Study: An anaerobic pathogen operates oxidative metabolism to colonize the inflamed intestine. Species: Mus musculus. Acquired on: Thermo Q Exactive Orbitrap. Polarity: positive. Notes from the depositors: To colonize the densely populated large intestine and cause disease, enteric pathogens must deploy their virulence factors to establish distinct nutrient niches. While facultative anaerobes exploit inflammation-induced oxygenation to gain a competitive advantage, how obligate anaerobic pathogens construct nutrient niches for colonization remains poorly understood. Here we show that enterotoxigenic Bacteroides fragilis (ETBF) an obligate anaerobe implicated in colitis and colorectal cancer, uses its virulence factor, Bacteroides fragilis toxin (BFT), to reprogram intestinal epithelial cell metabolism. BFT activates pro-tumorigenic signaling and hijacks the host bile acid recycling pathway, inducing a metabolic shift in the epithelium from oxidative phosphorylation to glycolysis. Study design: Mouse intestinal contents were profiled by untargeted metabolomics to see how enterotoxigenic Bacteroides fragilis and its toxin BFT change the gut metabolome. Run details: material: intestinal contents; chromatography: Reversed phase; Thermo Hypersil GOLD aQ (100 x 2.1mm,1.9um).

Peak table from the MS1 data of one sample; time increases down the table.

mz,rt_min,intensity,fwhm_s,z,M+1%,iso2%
118.0862,6.73,1.8e6,3,-,-,-
492.2025,6.74,8.6e5,3,-,-,-
514.1846,6.74,8.0e5,3,-,-,-
246.1018,6.75,3.0e6,3,-,-,-
118.0862,6.75,1.9e6,1,-,-,-
83.0609,6.75,1.0e6,57,-,-,-
243.1229,6.77,1.2e6,3,1,12,-
260.1494,6.77,1.0e6,3,1,13,-
225.1123,6.77,1.8e6,3,1,14,-
207.1017,6.77,9.7e5,3,1,12,-
265.1047,6.77,9.4e5,3,1,13,-
118.0862,6.78,1.7e6,3,-,-,-
234.1489,6.81,1.5e6,3,1,15,-
118.0862,6.82,1.9e6,2,-,-,-
506.7931,6.82,1.4e6,3,2,48,-
304.2119,6.83,4.8e6,3,1,15,-
346.1972,6.83,1.2e6,3,1,21,-
573.3635,6.83,2.4e6,2,1,35,6
309.1672,6.83,1.2e6,3,1,18,-
239.1391,6.83,1.1e6,3,1,14,-
595.3454,6.83,1.0e6,3,1,30,8
251.1642,6.83,2.7e6,3,1,15,-
330.2387,6.83,9.0e5,3,1,21,10
337.1757,6.84,1.3e6,3,1,19,-
118.0862,6.86,1.7e6,4,-,-,-
229.1436,6.87,1.3e6,3,1,14,-
211.1330,6.87,2.6e6,3,1,13,-
251.1255,6.87,8.4e5,3,1,14,-
193.1225,6.88,2.7e6,3,1,14,-
218.1025,6.88,1.0e6,3,-,-,-
326.1711,6.90,8.2e5,3,-,-,-
118.0862,6.93,1.7e6,3,-,-,-
315.1663,6.93,3.0e6,3,1,14,-
118.0862,6.94,1.7e6,2,-,-,-
587.1374,6.94,1.0e6,3,1,30,7
545.5937,6.94,8.8e5,2,3,68,-
441.1822,6.96,1.3e6,2,1,20,34
321.1480,6.99,1.5e6,3,1,15,4
118.0862,7.00,1.8e6,2,-,-,-
211.1330,7.00,8.5e5,1,-,-,-
501.7770,7.00,8.8e5,2,2,47,-
246.1701,7.01,1.2e6,3,1,14,-
211.1330,7.01,1.2e6,1,1,12,-
111.1168,7.01,9.1e5,2,1,10,-
289.1183,7.03,7.7e5,3,1,16,-
576.2812,7.04,1.2e6,3,1,22,5
631.3663,7.04,9.8e5,3,1,33,-
245.1861,7.09,5.7e6,2,-,-,-
118.0862,7.09,1.7e6,2,-,-,-
246.1895,7.11,8.2e5,3,1,4,-
444.2818,7.12,2.0e6,3,1,19,3
685.3755,7.13,8.9e5,3,2,74,-
192.0656,7.16,1.5e6,1,-,-,-
118.0862,7.17,1.8e6,4,-,-,-
620.8540,7.17,1.8e6,2,2,68,-
174.0551,7.18,1.5e6,1,-,-,-
214.0475,7.19,6.4e6,1,-,-,-
360.2127,7.19,8.5e5,3,1,17,-
118.0861,7.20,1.8e6,3,-,-,-
495.7719,7.21,5.1e6,2,2,45,-
174.0550,7.21,3.7e6,2,1,11,-
248.1143,7.21,1.3e6,3,1,10,-
405.1056,7.21,1.5e6,3,1,24,-
174.0550,7.22,4.1e6,2,1,10,-
435.2582,7.22,2.7e6,3,2,44,-
460.2765,7.22,1.3e6,3,1,22,-
330.2386,7.24,2.7e6,3,1,18,-
118.0862,7.25,1.8e6,1,-,-,-
279.1704,7.26,2.6e6,3,1,14,-
401.2346,7.26,8.1e5,3,2,40,-
692.3832,7.27,1.9e6,3,2,64,-
118.0862,7.28,1.7e6,1,-,-,-
118.0862,7.29,1.8e6,3,-,-,-
587.1373,7.29,1.2e6,4,1,30,-
85.0849,7.30,8.1e5,2,-,-,-
118.0862,7.32,1.7e6,3,-,-,-
460.2766,7.37,1.6e6,3,2,47,-
118.0862,7.38,1.8e6,2,-,-,-
303.1339,7.38,8.3e5,3,1,16,-
209.1173,7.39,3.6e6,9,1,13,-
382.1496,7.40,2.1e6,3,1,22,-
227.1279,7.40,1.9e6,3,1,14,-
171.1380,7.40,8.3e5,3,1,12,-
316.1214,7.42,1.2e6,3,1,17,6
292.1712,7.43,1.1e6,3,2,28,-
241.1071,7.44,1.1e6,3,1,16,-
493.2810,7.46,2.6e6,9,1,28,-
338.1709,7.47,1.2e6,3,1,17,-
118.0862,7.47,1.8e6,5,-,-,-
349.1506,7.47,1.7e6,3,1,17,-
232.1544,7.48,1.1e6,3,1,11,-
565.1553,7.49,1.3e6,3,1,29,7
249.1098,7.50,2.1e6,4,1,12,-
244.1544,7.50,1.2e6,4,1,15,-
277.1659,7.50,1.0e6,3,2,29,-
330.2387,7.51,9.9e5,3,1,16,-
417.2351,7.54,4.4e6,3,2,43,-
315.1662,7.54,9.4e5,3,1,16,-
193.1225,7.57,1.8e6,3,1,15,-
246.1701,7.57,7.7e5,3,1,13,-
118.0862,7.58,1.9e6,4,-,-,-
550.8066,7.58,1.0e6,2,2,47,-
439.1839,7.60,5.4e6,4,1,24,3
83.0609,7.60,1.0e6,28,-,-,-
462.2597,7.60,1.5e6,4,1,25,4
183.0918,7.60,1.1e6,3,-,-,-
402.2165,7.60,9.9e5,2,2,37,-
410.2272,7.61,7.9e5,3,2,44,-
258.2065,7.62,2.9e6,3,1,17,-
502.2524,7.64,8.3e5,2,3,67,-
118.0862,7.65,1.8e6,3,-,-,-
428.2743,7.66,1.3e6,3,2,39,-
279.1704,7.67,2.7e6,3,1,16,-
330.2387,7.67,1.4e6,3,1,16,-
118.0862,7.72,1.7e6,3,-,-,-
135.1168,7.74,9.3e5,1,-,-,-
213.1486,7.74,1.9e6,1,-,-,-
195.1381,7.74,1.4e6,1,-,-,-
442.2701,7.75,4.6e6,3,1,27,4
195.1381,7.76,2.6e6,1,1,13,-
248.1857,7.76,4.1e6,3,1,13,1
213.1486,7.76,3.5e6,2,1,14,-
135.1169,7.76,2.8e6,2,1,11,-
118.0862,7.79,1.9e6,3,-,-,-
354.2080,7.79,1.1e6,3,2,38,-
118.0862,7.81,1.8e6,2,-,-,-
258.2065,7.82,1.0e6,3,1,13,-
565.1555,7.83,2.5e6,3,1,27,6
118.0862,7.84,1.8e6,1,-,-,-
356.2055,7.85,1.8e6,3,2,36,-
252.0868,7.85,1.8e6,4,1,16,-
555.2519,7.88,4.0e6,3,1,25,8
577.2338,7.88,2.6e6,3,1,26,10
437.2651,7.88,2.1e6,3,2,39,-
118.0862,7.88,1.8e6,3,-,-,-
269.1748,7.91,9.8e5,3,1,16,-
413.1742,7.92,9.7e5,3,1,20,7
349.1507,7.92,1.1e6,3,1,16,-
118.0862,7.92,1.8e6,3,-,-,-
359.2289,7.93,1.0e6,5,-,-,-
211.1330,7.94,1.0e6,3,1,12,-
321.2173,7.95,9.7e5,3,1,20,-
332.2180,7.97,7.8e5,3,1,17,-
207.1381,7.99,1.1e6,3,1,14,-
459.1796,8.02,6.6e6,3,1,20,5
481.1617,8.02,3.0e6,3,1,20,4
316.2232,8.02,1.0e6,3,1,21,-
329.1166,8.02,8.2e5,3,1,17,-
645.3820,8.03,8.3e6,3,1,33,6
118.0862,8.03,1.8e6,4,-,-,-
323.1946,8.03,1.5e6,2,2,30,-
535.1450,8.03,9.9e5,3,1,26,-
500.2757,8.03,7.9e5,3,1,28,-
297.1446,8.04,2.2e6,3,1,15,-
667.3639,8.04,1.7e6,3,1,32,7
319.1265,8.04,1.0e6,3,1,18,-
374.2286,8.04,9.3e5,3,1,19,-
467.2797,8.04,1.1e6,2,2,48,-
311.8555,8.04,1.1e6,2,3,47,-
457.1640,8.05,1.0e6,3,1,24,7
332.2180,8.06,9.8e5,3,1,20,-
118.0862,8.08,1.8e6,4,-,-,-
302.2075,8.10,1.3e6,4,1,17,-
211.1330,8.10,8.9e5,2,1,13,-
279.1704,8.12,2.2e6,2,1,18,-
373.2447,8.13,8.8e5,3,1,17,-
366.1814,8.15,8.6e5,3,1,25,-
541.3388,8.16,1.0e6,3,1,30,6
118.0862,8.17,1.8e6,6,-,-,-
441.1823,8.18,1.5e6,3,1,22,35
363.1551,8.20,8.1e5,3,1,19,-
266.1388,8.20,9.8e5,4,1,16,-
493.1407,8.21,9.0e5,3,1,21,5
676.4394,8.24,8.6e5,2,1,35,8
338.7234,8.24,1.6e6,3,2,34,-
279.1705,8.24,1.7e6,3,1,15,-
118.0862,8.29,1.9e6,5,-,-,-
374.2287,8.31,8.6e5,3,1,23,-
118.0862,8.31,1.7e6,2,-,-,-
323.1603,8.32,9.9e5,3,1,18,-
83.0609,8.32,9.0e5,6,-,-,-
359.2290,8.33,8.2e5,3,1,19,-
162.0551,8.34,1.4e6,1,-,-,-
385.6211,8.35,1.5e6,3,2,32,-
118.0862,8.36,1.9e6,3,-,-,-
332.2181,8.38,1.6e6,3,1,20,-
438.2389,8.38,9.0e5,3,1,31,4
118.0862,8.39,1.8e6,1,-,-,-
271.0602,8.41,1.9e6,2,-,-,-
118.0862,8.44,1.7e6,2,-,-,-
323.1603,8.45,1.5e6,3,1,19,-
344.2544,8.48,1.1e6,3,1,16,-
118.0862,8.49,1.9e6,2,-,-,-
373.2445,8.49,9.0e5,3,1,21,-
427.1665,8.50,4.7e6,3,1,18,35
316.2231,8.50,1.2e6,3,1,17,-
423.1889,8.51,3.2e6,3,1,25,4
235.1078,8.52,5.2e6,3,1,14,-
348.2079,8.52,2.9e6,3,2,41,-
446.2649,8.52,1.5e6,4,1,28,5
695.4086,8.52,1.4e6,2,1,34,7
302.2073,8.52,1.3e6,3,1,13,-
463.7872,8.52,9.1e5,3,2,41,-
83.0609,8.52,8.9e5,10,-,-,-
83.0609,8.59,8.5e5,4,-,-,-
380.2181,8.60,1.3e6,3,1,24,2
403.2553,8.62,2.6e6,3,1,18,2
501.2851,8.62,1.5e6,3,2,54,-
83.0609,8.63,8.9e5,2,-,-,-
520.2810,8.64,2.6e6,3,1,32,5
118.0862,8.64,1.9e6,4,-,-,-
425.7465,8.64,1.4e6,3,2,49,-
118.0862,8.69,1.8e6,2,-,-,-
558.2958,8.70,1.5e6,3,1,27,5
692.3395,8.70,2.0e6,3,3,111,-
677.3619,8.70,1.1e6,3,1,34,10
83.0609,8.71,9.9e5,10,-,-,-
313.1546,8.71,9.5e5,3,1,23,-
361.2158,8.73,3.4e6,3,2,36,-
721.4244,8.73,7.8e5,3,1,44,10
453.2345,8.74,1.1e6,3,1,24,-
118.0862,8.75,1.9e6,3,-,-,-
224.0377,8.77,1.6e6,1,-,-,-
224.0377,8.79,3.2e6,3,1,10,4
118.0862,8.80,1.9e6,3,-,-,-
335.1635,8.80,7.9e5,3,1,16,-
427.1667,8.80,6.9e6,3,1,19,36
232.0970,8.81,2.3e6,4,1,14,-
344.2545,8.81,1.3e6,3,1,18,-
500.9248,8.82,9.9e5,4,3,75,-
118.0862,8.87,1.7e6,2,-,-,-
344.2545,8.91,8.7e5,3,1,18,-
118.0862,8.91,1.8e6,3,-,-,-
118.0862,8.95,1.8e6,2,-,-,-
325.1252,8.97,1.2e6,3,1,14,-
350.2075,8.98,8.2e5,3,1,21,-
118.0862,8.99,1.8e6,2,-,-,-
482.2841,9.00,1.1e6,2,3,58,-
722.9223,9.00,1.2e6,2,2,73,-
118.0862,9.02,1.9e6,1,-,-,-
427.5729,9.02,1.0e6,2,3,73,-
640.8555,9.02,9.8e5,2,2,75,-
118.0862,9.06,1.8e6,2,-,-,-
510.6159,9.08,9.5e5,6,3,86,-
118.0862,9.10,1.8e6,2,-,-,-
639.3238,9.12,1.1e6,18,1,39,-
83.0609,9.13,1.1e6,20,-,-,-
118.0862,9.13,1.9e6,2,-,-,-
385.2197,9.13,8.6e5,3,1,18,-
232.0970,9.14,3.4e6,3,1,15,-
239.1391,9.14,2.5e6,3,1,13,1
443.1615,9.18,5.5e6,3,1,19,34
118.0862,9.19,1.9e6,5,-,-,-
163.1330,9.22,1.5e6,4,-,-,-
389.2289,9.24,1.2e6,3,2,45,-
163.1330,9.25,1.7e6,2,-,-,-
118.0862,9.28,1.9e6,6,-,-,-
163.1329,9.29,1.8e6,3,-,-,-
350.2075,9.32,2.3e6,3,1,19,2
163.1329,9.32,1.9e6,2,-,-,-
230.1388,9.34,7.7e5,4,1,14,-
118.0862,9.35,1.9e6,2,-,-,-
245.1749,9.35,9.0e5,3,1,16,-
163.1330,9.36,2.0e6,2,-,-,-
163.1330,9.38,2.1e6,2,-,-,-
83.0609,9.39,1.0e6,5,-,-,-
378.2388,9.39,9.4e5,3,1,21,-
163.1330,9.41,2.0e6,1,-,-,-
118.0862,9.41,2.0e6,3,-,-,-
538.7983,9.41,1.3e6,3,2,66,-
118.0862,9.44,1.9e6,2,-,-,-
163.1330,9.44,2.3e6,2,-,-,-
385.2122,9.47,4.1e6,3,1,25,3
83.0609,9.48,1.0e6,3,-,-,-
163.1330,9.50,2.6e6,4,-,-,-
163.1329,9.53,2.5e6,1,-,-,-
366.1548,9.53,2.2e6,3,1,20,2
118.0862,9.53,1.9e6,4,-,-,-
163.1329,9.54,2.5e6,3,-,-,-
477.2709,9.54,2.0e6,11,-,-,-
403.1025,9.59,1.2e6,4,1,24,3
241.1435,9.60,1.0e6,3,1,14,-
83.0609,9.60,9.8e5,8,-,-,-
118.0862,9.62,2.1e6,3,-,-,-
118.0862,9.65,2.0e6,2,-,-,-
271.0601,9.66,5.6e6,3,1,16,1
118.0862,9.68,1.9e6,1,-,-,-
423.1716,9.68,1.2e6,3,1,17,38
243.0878,9.69,3.8e6,2,1,12,1
118.0862,9.70,2.0e6,2,-,-,-
763.6331,9.70,9.4e5,2,2,53,-
465.2347,9.71,1.2e6,3,1,26,4
234.1490,9.71,1.2e6,3,1,14,-
514.2837,9.73,8.9e5,3,1,33,6
283.1112,9.74,3.2e6,3,1,14,4
458.2320,9.74,1.0e6,3,1,20,5
435.1562,9.75,5.7e6,3,1,21,4
83.0609,9.75,1.2e6,15,-,-,-
85.0846,9.76,8.0e5,29,-,-,-
207.1018,9.78,9.5e5,2,-,-,-
225.1123,9.79,8.6e5,3,1,15,-
118.0862,9.79,1.8e6,1,-,-,-
423.1716,9.81,9.9e5,3,1,20,35
118.0862,9.83,1.9e6,3,-,-,-
559.9654,9.83,8.3e5,2,3,87,-
377.6235,9.87,1.2e6,3,2,32,-
118.0862,9.88,1.9e6,2,-,-,-
536.2900,9.89,1.8e6,3,2,51,-
83.0609,9.90,1.1e6,8,-,-,-
118.0862,9.91,1.9e6,1,-,-,-
484.2808,9.91,1.6e6,3,1,28,4
467.2503,9.92,1.2e6,3,1,24,4
118.0862,9.93,1.9e6,2,-,-,-
311.1465,9.96,2.6e6,3,1,17,-
289.1646,9.96,2.5e6,3,1,17,-
306.1912,9.96,2.4e6,3,1,15,-
520.3113,9.97,9.6e5,3,2,48,-
118.0862,9.99,2.0e6,2,-,-,-
118.0862,10.02,2.1e6,3,-,-,-
293.0420,10.02,1.2e6,4,1,15,-
700.3570,10.06,1.0e6,3,2,74,-
118.0862,10.12,1.9e6,1,-,-,-
118.0862,10.19,1.9e6,3,-,-,-
83.0609,10.23,1.1e6,6,-,-,-
234.1490,10.24,2.5e6,2,-,-,-
118.0862,10.25,2.0e6,7,-,-,-
396.1715,10.25,1.0e6,3,-,-,-
324.2169,10.29,2.4e6,3,1,18,2
83.0609,10.30,1.0e6,3,-,-,-
350.7249,10.30,9.4e5,3,2,40,-
83.0609,10.32,9.5e5,1,-,-,-
83.0609,10.34,1.0e6,1,-,-,-
616.8193,10.35,1.3e6,3,2,70,-
118.0862,10.37,2.0e6,2,-,-,-
118.0862,10.42,2.1e6,5,-,-,-
83.0609,10.45,1.2e6,10,-,-,-
118.0862,10.49,2.1e6,2,-,-,-
227.1279,10.49,2.4e6,1,-,-,-
642.2770,10.51,9.9e5,3,1,33,7
290.1961,10.53,1.2e6,4,1,14,-
262.1650,10.53,5.4e6,3,1,14,1
267.1203,10.53,5.0e6,2,1,14,1
245.1384,10.53,2.2e6,3,1,13,-
118.0862,10.53,2.1e6,5,-,-,-
209.1173,10.53,1.3e6,3,1,14,-
171.1493,10.53,9.4e5,4,1,11,-
227.1278,10.53,8.6e6,3,1,13,1
642.8692,10.53,1.2e6,3,2,78,-
169.0860,10.54,8.6e5,4,1,13,-
349.1792,10.55,1.8e6,3,1,15,6
251.1642,10.55,1.5e6,3,1,15,-
548.3444,10.55,1.2e6,3,1,29,5
269.1747,10.55,1.0e6,3,1,19,-
83.0609,10.58,1.2e6,15,-,-,-
425.1872,10.60,3.0e6,3,1,19,34
611.2669,10.61,2.3e6,3,1,29,6
545.3191,10.62,2.0e6,3,2,58,-
118.0862,10.63,2.1e6,5,-,-,-
260.1494,10.65,2.2e6,3,1,14,-
987.4835,10.68,7.9e5,3,2,102,-
118.0862,10.69,2.0e6,2,-,-,-
371.1612,10.71,1.1e6,3,1,18,-
349.1793,10.71,3.2e6,3,1,17,4
118.0862,10.71,2.2e6,2,-,-,-
219.1164,10.71,1.1e6,3,1,11,-
255.0653,10.72,1.0e6,3,1,16,-
118.0862,10.77,2.1e6,3,-,-,-
740.6550,10.80,9.6e5,3,2,62,-
118.0862,10.83,2.1e6,3,-,-,-
651.3602,10.85,8.8e5,10,1,35,8
118.0862,10.87,2.0e6,2,-,-,-
83.0609,10.91,1.1e6,6,-,-,-
260.1494,10.92,1.8e6,4,1,13,-
265.1047,10.92,9.4e5,4,1,14,-
225.1122,10.93,8.5e5,4,1,14,-
411.1716,10.94,2.2e6,3,1,19,34
83.0609,10.94,1.0e6,2,-,-,-
118.0862,10.95,2.0e6,3,-,-,-
118.0862,10.98,2.1e6,2,-,-,-
319.1653,11.02,2.8e6,3,1,19,-
83.0609,11.03,1.2e6,6,-,-,-
118.0862,11.06,2.3e6,2,-,-,-
83.0609,11.06,1.3e6,2,-,-,-
277.0471,11.07,2.8e6,4,-,-,-
531.1052,11.08,2.7e6,3,1,30,7
118.0861,11.09,2.4e6,3,-,-,-
83.0608,11.09,1.4e6,2,-,-,-
267.1202,11.11,8.8e5,3,1,17,-
549.3204,11.11,7.9e5,2,1,34,-
698.3276,11.11,1.4e6,3,2,82,-
90.5262,11.11,7.6e5,9,-,-,-
118.0862,11.12,2.2e6,5,-,-,-
262.1649,11.12,2.0e6,4,1,13,-
260.1492,11.12,8.3e5,3,-,-,-
83.0609,11.13,1.2e6,1,-,-,-
531.3100,11.15,2.7e6,3,1,29,5
616.2221,11.15,1.6e6,4,1,33,8
83.0609,11.15,1.3e6,2,-,-,-
594.2403,11.15,1.3e6,3,1,27,7
628.2931,11.15,1.2e6,3,2,47,-
